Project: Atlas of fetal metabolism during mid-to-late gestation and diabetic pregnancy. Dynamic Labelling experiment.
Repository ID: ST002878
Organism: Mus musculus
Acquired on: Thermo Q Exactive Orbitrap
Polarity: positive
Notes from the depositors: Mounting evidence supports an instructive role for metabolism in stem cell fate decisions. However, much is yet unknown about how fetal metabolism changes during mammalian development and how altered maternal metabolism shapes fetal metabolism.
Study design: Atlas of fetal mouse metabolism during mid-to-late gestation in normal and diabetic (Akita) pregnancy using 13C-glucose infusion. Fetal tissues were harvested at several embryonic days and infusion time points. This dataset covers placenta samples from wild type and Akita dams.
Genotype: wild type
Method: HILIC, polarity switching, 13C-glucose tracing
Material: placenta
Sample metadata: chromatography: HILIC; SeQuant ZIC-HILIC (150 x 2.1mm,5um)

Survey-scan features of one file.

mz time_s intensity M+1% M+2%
93.070 727 2.6e3 - -
197.117 727 2.4e3 - -
347.141 731 3.2e4 17 -
278.902 731 4.5e3 - -
225.123 731 3.2e3 - -
186.185 731 2.7e3 - -
200.128 731 2.2e3 - -
168.946 734 3.0e4 - -
369.123 734 9.8e3 - -
304.898 734 9.3e3 - -
362.022 734 6.1e3 - -
391.105 734 5.5e3 - -
160.901 734 4.1e3 - -
163.107 734 3.9e3 - -
177.127 734 2.8e3 - -
265.917 734 2.5e3 - -
183.110 737 3.7e4 - -
372.215 737 3.5e4 17 -
205.092 737 3.0e4 - -
98.097 737 1.9e4 - -
374.902 737 1.7e4 - -
116.107 737 1.5e4 - -
245.084 737 1.1e4 - -
143.118 737 8.8e3 - -
317.996 737 4.8e3 - -
318.899 737 4.0e3 - -
396.914 737 4.0e3 - -
710.360 737 3.6e3 - -
326.880 737 3.4e3 - -
319.160 737 3.1e3 - -
188.128 737 3.0e3 - -
193.001 737 2.6e3 - -
162.125 741 8.6e3 - -
438.840 741 5.2e3 - -
180.963 741 3.5e3 - -
476.850 741 2.6e3 - -
209.153 741 2.5e3 - -
218.936 744 4.5e3 - -
300.884 744 4.1e3 - -
240.917 744 3.6e3 - -
138.066 744 2.9e3 - -
400.855 744 2.9e3 - -
444.846 744 2.7e3 - -
145.133 744 2.6e3 - -
318.937 748 6.8e3 - -
709.787 748 6.1e3 - -
322.909 748 5.1e3 - -
202.068 748 4.8e3 - -
153.065 748 2.8e3 - -
87.044 748 2.8e3 - -
303.902 748 2.6e3 - -
103.087 751 5.9e3 - -
215.076 751 5.6e3 - -
382.875 751 5.2e3 - -
452.878 751 4.4e3 - -
129.957 751 4.4e3 - -
378.873 751 3.9e3 - -
212.074 751 3.6e3 - -
130.957 751 2.9e3 - -
231.133 751 2.5e3 - -
117.102 755 2.1e4 - -
218.948 755 6.5e3 - -
351.936 755 4.5e3 - -
196.966 755 4.4e3 - -
311.944 755 4.1e3 - -
292.875 755 3.8e3 - -
262.143 755 2.6e3 - -
664.782 758 2.5e4 73 -
297.959 758 5.3e3 - -
375.901 758 2.9e3 - -
300.896 758 2.7e3 - -
304.065 761 7.2e4 13 -
366.039 761 7.0e4 - -
388.021 761 4.4e4 - -
410.003 761 2.5e4 - -
286.055 761 2.5e4 - -
276.070 761 2.4e4 - -
555.144 761 1.9e4 - -
258.060 761 1.6e4 - -
352.920 761 6.5e3 - -
194.098 761 4.3e3 - -
375.935 761 3.5e3 - -
314.178 761 3.2e3 - -
219.982 761 3.1e3 - -
84.081 765 7.7e4 - -
206.151 765 5.2e4 19 -
129.102 768 8.5e4 - -
445.163 768 8.9e3 - -
297.040 771 2.7e4 - -
130.092 771 2.5e4 - -
502.996 771 1.1e4 - -
289.027 771 6.2e3 - -
136.087 771 4.3e3 - -
97.040 771 3.4e3 - -
147.106 775 6.3e4 - -
147.118 775 5.0e4 - -
207.050 775 5.0e4 - -
112.076 775 4.5e4 - -
399.155 775 4.4e4 - -
101.107 775 3.9e4 - -
